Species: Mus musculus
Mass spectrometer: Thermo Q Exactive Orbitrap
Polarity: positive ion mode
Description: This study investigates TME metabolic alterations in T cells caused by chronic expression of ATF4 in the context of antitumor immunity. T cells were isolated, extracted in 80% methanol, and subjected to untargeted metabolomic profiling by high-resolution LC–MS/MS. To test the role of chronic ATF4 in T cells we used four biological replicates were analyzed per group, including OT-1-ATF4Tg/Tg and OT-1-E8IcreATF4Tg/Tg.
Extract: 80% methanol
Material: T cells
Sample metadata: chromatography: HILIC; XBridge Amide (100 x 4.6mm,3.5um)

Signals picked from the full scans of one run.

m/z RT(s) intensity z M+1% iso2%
191.0811 327 2.4e4 - - -
522.3545 329 3.2e4 - - -
297.2894 329 2.9e4 - - -
118.1006 329 2.1e4 - - -
371.2280 330 5.1e4 - - -
132.0812 330 2.8e4 - - -
113.1073 330 2.1e4 - - -
170.0809 332 3.4e5 - - -
218.9429 332 3.0e5 - - -
234.9168 332 1.1e5 - - -
164.9349 332 1.0e5 - - -
196.1806 332 5.9e4 - - -
455.3471 332 5.6e4 - - -
300.9456 332 4.8e4 - - -
220.9410 332 4.4e4 - - -
574.4789 332 4.3e4 - - -
319.1658 332 2.6e4 - - -
161.0918 334 1.2e5 - - -
496.3394 334 1.1e5 1 26 -
132.1187 334 9.1e4 - - -
132.9872 334 4.0e4 - - -
137.9435 334 3.6e4 - - -
209.2010 334 3.6e4 - - -
184.1330 334 3.0e4 - - -
76.0393 336 4.3e5 - - -
132.0967 336 4.2e5 - - -
133.0792 336 4.9e4 - - -
165.1134 336 4.3e4 - - -
147.0529 336 3.4e4 - - -
153.0658 336 2.8e4 - - -
152.0816 336 2.7e4 - - -
502.2918 337 3.2e4 - - -
236.9148 337 3.2e4 - - -
208.0134 337 3.2e4 - - -
244.1187 337 2.6e4 - - -
274.2373 337 2.4e4 - - -
114.1276 337 2.1e4 - - -
235.1800 339 4.8e4 - - -
344.3132 339 3.5e4 - - -
171.0842 339 3.0e4 - - -
406.3281 339 2.8e4 - - -
349.2842 339 2.4e4 - - -
249.1957 339 2.2e4 - - -
166.0934 341 4.7e4 - - -
81.0471 341 3.2e4 - - -
154.8801 341 2.1e4 - - -
441.3315 342 4.6e5 - - -
138.9382 342 1.9e5 - - -
228.8126 342 2.3e4 - - -
132.0973 344 4.1e5 - - -
206.9817 344 2.3e5 - - -
130.1592 344 2.0e5 - - -
389.2790 344 1.8e5 1 26 -
303.1198 344 1.7e5 - - -
118.0818 344 9.6e4 - - -
132.0836 344 9.4e4 - - -
190.0972 344 4.5e4 - - -
163.0267 344 4.2e4 - - -
208.9798 344 3.0e4 - - -
316.2112 344 2.9e4 - - -
336.1921 344 2.6e4 - - -
580.6373 344 2.6e4 - - -
273.0107 344 2.3e4 - - -
200.1755 344 2.0e4 - - -
282.1904 346 1.2e5 - - -
188.1390 346 3.0e4 - - -
195.1491 346 2.9e4 - - -
116.1069 346 2.4e4 - - -
134.0709 346 2.4e4 - - -
216.1224 346 2.3e4 - - -
191.0078 347 2.2e5 - - -
284.2326 347 7.0e4 - - -
188.2005 347 5.8e4 - - -
177.1021 347 2.8e4 - - -
288.9844 347 2.5e4 - - -
192.9873 347 2.0e4 - - -
122.9641 349 7.5e4 - - -
175.0339 349 6.6e4 - - -
150.9765 349 4.9e4 - - -
492.4014 349 4.7e4 - - -
269.2583 349 3.7e4 - - -
244.7865 349 3.3e4 - - -
505.4326 349 3.3e4 - - -
343.3100 351 1.2e5 - - -
269.2218 351 1.0e5 - - -
94.9295 351 3.9e4 - - -
230.1494 351 3.7e4 - - -
194.9818 351 2.8e4 - - -
280.2379 351 2.7e4 - - -
477.3080 353 3.3e5 1 21 26
198.2088 353 2.0e5 2 21 -
102.0661 353 3.5e4 - - -
180.9872 353 2.8e4 - - -
258.1695 353 2.7e4 - - -
269.1070 353 2.2e4 - - -
121.9743 353 2.2e4 - - -
184.1807 354 3.9e4 - - -
225.2069 354 2.9e4 - - -
118.0945 354 2.2e4 - - -
389.2790 356 1.7e5 - - -
170.8541 356 5.8e4 - - -
181.1697 356 4.6e4 - - -
179.0079 356 4.1e4 - - -
478.3853 356 3.5e4 - - -
354.3104 356 2.4e4 - - -
61.0398 358 1.3e5 - - -
132.0852 358 1.3e5 - - -
132.1193 358 1.2e5 - - -
129.1386 358 9.7e4 - - -
118.0717 358 3.2e4 - - -
83.0640 358 2.0e4 - - -
112.8956 359 2.3e5 - - -
118.0825 359 1.1e5 - - -
169.1697 359 9.1e4 - - -
458.3768 359 5.1e4 - - -
246.7838 359 3.4e4 - - -
186.8281 359 2.9e4 - - -
224.0877 359 2.7e4 - - -
286.1643 359 2.6e4 - - -
65.0192 359 2.4e4 - - -
200.2006 359 2.3e4 - - -
132.0969 361 4.5e5 - - -
234.1484 361 3.4e5 1 14 -
118.0821 361 1.1e5 - - -
203.2228 361 7.6e4 - - -
118.0918 361 6.7e4 - - -
166.0786 361 5.1e4 - - -
157.1698 361 3.6e4 - - -
256.2268 361 3.5e4 - - -
118.0932 361 3.3e4 - - -
160.9013 361 2.8e4 - - -
135.0027 361 2.7e4 - - -
165.0508 363 4.3e5 1 12 14
104.9923 363 3.4e5 - - -
202.9690 363 2.3e5 - - -
158.1651 363 1.2e5 - - -
241.0491 363 1.1e5 - - -
305.2219 363 8.6e4 - - -
199.0010 363 8.3e4 - - -
176.1391 363 7.1e4 - - -
191.1539 363 6.0e4 - - -
197.0007 363 5.9e4 - - -
184.1078 363 5.2e4 - - -
134.1174 363 4.2e4 - - -
80.9478 363 3.8e4 - - -
172.8512 363 3.5e4 - - -
184.0453 363 3.4e4 - - -
206.0272 363 2.9e4 - - -
78.9556 363 2.8e4 - - -
111.0916 363 2.5e4 - - -
255.2063 363 2.5e4 - - -
242.1746 363 2.4e4 - - -
230.8097 363 2.4e4 - - -
181.0282 364 4.8e5 1 8 -
195.1854 364 3.7e5 - - -
170.0922 364 3.0e5 - - -
434.3116 364 2.8e5 1 24 -
382.3419 364 2.6e5 1 20 -
146.0186 364 1.8e5 - - -
414.2144 364 1.7e5 - - -
222.0546 364 1.6e5 - - -
167.1541 364 1.5e5 - - -
206.0772 364 1.4e5 - - -
250.2275 364 1.2e5 - - -
188.1755 364 1.0e5 - - -
186.9951 364 8.8e4 - - -
251.2114 364 8.5e4 - - -
225.0716 364 7.9e4 - - -
200.0227 364 7.4e4 - - -
114.8926 364 7.0e4 - - -
210.1121 364 6.4e4 - - -
398.2405 364 6.1e4 - - -
323.2683 364 5.8e4 - - -
222.0049 364 5.3e4 - - -
237.9785 364 4.8e4 - - -
247.1662 364 4.7e4 - - -
395.4098 364 4.6e4 - - -
228.1954 364 4.5e4 - - -
132.1426 364 4.4e4 - - -
183.1238 364 4.0e4 - - -
183.0612 364 3.9e4 - - -
541.3471 364 3.7e4 - - -
140.0013 364 3.6e4 - - -
246.2059 364 3.5e4 - - -
284.2408 364 3.5e4 - - -
266.2223 364 3.2e4 - - -
159.0996 364 2.4e4 - - -
246.1331 364 2.1e4 - - -
96.9217 366 1.2e5 - - -
98.9187 366 4.3e4 - - -
94.0651 366 4.1e4 - - -
166.0929 366 3.5e4 - - -
141.0881 366 2.6e4 - - -
199.0387 366 2.5e4 - - -
132.0970 368 4.8e5 - - -
118.0819 368 1.1e5 - - -
180.1017 368 2.8e4 - - -
216.1225 368 2.7e4 - - -
168.0909 368 2.4e4 - - -
283.2375 370 1.7e5 - - -
